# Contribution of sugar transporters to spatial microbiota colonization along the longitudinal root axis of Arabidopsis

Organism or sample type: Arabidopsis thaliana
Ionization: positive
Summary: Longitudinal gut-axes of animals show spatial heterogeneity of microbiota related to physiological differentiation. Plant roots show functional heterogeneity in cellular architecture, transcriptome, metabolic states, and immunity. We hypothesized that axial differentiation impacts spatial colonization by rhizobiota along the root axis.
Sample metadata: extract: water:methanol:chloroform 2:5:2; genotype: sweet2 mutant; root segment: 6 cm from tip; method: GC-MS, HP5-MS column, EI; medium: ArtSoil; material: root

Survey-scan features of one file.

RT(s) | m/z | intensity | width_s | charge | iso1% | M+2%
876 | 246.1 | 5.7e3 | 2 | - | - | -
876 | 359.1 | 5.5e3 | 2 | 1 | 32 | -
876 | 229.1 | 5.3e3 | 3 | - | - | -
876 | 215.0 | 4.2e3 | 2 | - | - | -
876 | 186.0 | 4.2e3 | 2 | - | - | -
876 | 289.1 | 3.7e3 | 2 | - | - | -
876 | 257.0 | 3.4e3 | 2 | - | - | -
876 | 85.0 | 2.9e3 | 4 | - | - | -
876 | 329.1 | 2.4e3 | 2 | - | - | -
876 | 304.1 | 2.4e3 | 2 | - | - | -
876 | 208.0 | 2.2e3 | 4 | - | - | -
876 | 285.1 | 2.1e3 | 2 | - | - | -
876 | 197.0 | 2.0e3 | 2 | - | - | -
876 | 185.0 | 1.7e3 | 2 | - | - | -
876 | 356.1 | 1.5e4 | 2 | - | - | -
876 | 244.1 | 1.4e4 | 2 | - | - | -
876 | 174.1 | 1.2e4 | 2 | - | - | -
876 | 258.1 | 1.1e4 | 2 | - | - | -
876 | 72.1 | 1.1e4 | 2 | - | - | -
876 | 317.1 | 9.8e3 | 2 | - | - | -
876 | 132.0 | 8.0e3 | 2 | - | - | -
876 | 358.1 | 7.4e3 | 2 | - | - | -
876 | 203.1 | 7.1e3 | 3 | - | - | -
876 | 115.0 | 7.0e3 | 2 | - | - | -
876 | 102.1 | 6.4e3 | 3 | - | - | -
876 | 318.1 | 6.3e3 | 2 | - | - | -
876 | 288.1 | 5.4e3 | 2 | - | - | -
876 | 242.1 | 4.7e3 | 2 | - | - | -
876 | 230.1 | 4.7e3 | 3 | - | - | -
876 | 260.1 | 4.2e3 | 2 | - | - | -
876 | 86.0 | 3.8e3 | 2 | - | - | -
876 | 135.0 | 3.4e3 | 3 | 1 | 18 | -
876 | 315.1 | 3.2e3 | 2 | - | - | -
876 | 314.1 | 3.1e3 | 2 | - | - | -
876 | 70.0 | 3.1e3 | 3 | - | - | -
876 | 156.0 | 2.7e3 | 3 | - | - | -
876 | 141.0 | 2.4e3 | 2 | - | - | -
876 | 155.0 | 2.4e3 | 3 | - | - | -
876 | 176.0 | 1.9e3 | 3 | - | - | -
876 | 272.0 | 1.8e3 | 3 | - | - | -
876 | 241.0 | 1.6e3 | 3 | - | - | -
876 | 216.1 | 5.4e3 | 3 | - | - | -
876 | 303.1 | 5.3e3 | 2 | - | - | -
876 | 302.1 | 4.4e3 | 2 | - | - | -
876 | 232.1 | 3.4e3 | 3 | - | - | -
876 | 200.0 | 3.2e3 | 2 | - | - | -
876 | 144.0 | 2.4e3 | 3 | - | - | -
876 | 199.0 | 2.1e3 | 2 | - | - | -
876 | 202.1 | 1.3e4 | 2 | - | - | -
876 | 175.0 | 7.5e3 | 3 | - | - | -
876 | 270.1 | 2.1e3 | 2 | - | - | -
876 | 88.0 | 1.6e3 | 3 | - | - | -
876 | 240.0 | 1.6e3 | 2 | - | - | -
877 | 134.0 | 5.3e3 | 3 | - | - | -
877 | 145.0 | 4.3e3 | 2 | - | - | -
877 | 170.0 | 2.9e3 | 2 | - | - | -
877 | 128.0 | 2.5e3 | 3 | - | - | -
877 | 231.1 | 8.5e3 | 3 | - | - | -
877 | 221.0 | 7.4e3 | 3 | 1 | 25 | 14
877 | 291.1 | 6.7e3 | 2 | - | - | -
877 | 163.0 | 5.4e3 | 3 | - | - | -
877 | 142.0 | 4.0e3 | 3 | - | - | -
877 | 198.1 | 3.8e3 | 2 | - | - | -
877 | 376.1 | 3.7e3 | 2 | 1 | 37 | 25
877 | 464.2 | 3.3e3 | 2 | 1 | 45 | -
877 | 113.0 | 3.3e3 | 3 | - | - | -
877 | 390.2 | 2.9e3 | 2 | 1 | 42 | -
877 | 214.1 | 2.8e3 | 2 | - | - | -
877 | 177.0 | 2.7e3 | 3 | - | - | -
877 | 300.1 | 2.7e3 | 2 | - | - | -
877 | 82.0 | 2.6e3 | 2 | - | - | -
877 | 265.1 | 2.5e3 | 2 | 1 | 30 | -
877 | 523.3 | 2.1e3 | 2 | - | - | -
877 | 106.0 | 2.1e3 | 4 | - | - | -
877 | 335.1 | 1.3e4 | 3 | - | - | -
877 | 114.0 | 9.9e3 | 2 | - | - | -
877 | 84.0 | 9.0e3 | 3 | - | - | -
877 | 336.1 | 6.7e3 | 2 | - | - | -
877 | 554.3 | 6.0e3 | 2 | 1 | 44 | 24
877 | 264.1 | 5.3e3 | 2 | - | - | -
877 | 350.2 | 4.9e3 | 2 | 1 | 35 | 16
877 | 337.1 | 3.2e3 | 2 | 1 | 30 | -
877 | 466.2 | 3.1e3 | 3 | 1 | 49 | -
877 | 256.0 | 2.9e3 | 2 | - | - | -
877 | 268.0 | 2.1e3 | 2 | - | - | -
878 | 428.2 | 1.2e4 | 2 | 1 | 46 | 26
878 | 503.2 | 3.8e3 | 2 | 1 | 46 | 26
879 | 520.3 | 6.0e3 | 2 | 1 | 28 | 15
879 | 403.2 | 4.2e3 | 2 | 1 | 38 | -
879 | 160.1 | 5.4e3 | 2 | - | - | -
880 | 303.1 | 1.9e3 | 3 | - | - | -
881 | 435.2 | 1.9e3 | 2 | 1 | 42 | 21
881 | 317.0 | 1.6e3 | 3 | - | - | -
882 | 295.1 | 7.1e3 | 2 | 1 | 28 | 14
885 | 84.0 | 6.2e3 | 3 | - | - | -
885 | 184.0 | 3.1e3 | 2 | - | - | -
885 | 110.0 | 2.8e3 | 3 | - | - | -
885 | 199.0 | 2.6e3 | 2 | - | - | -
885 | 81.0 | 2.6e3 | 3 | - | - | -
885 | 407.2 | 2.5e3 | 2 | - | - | -
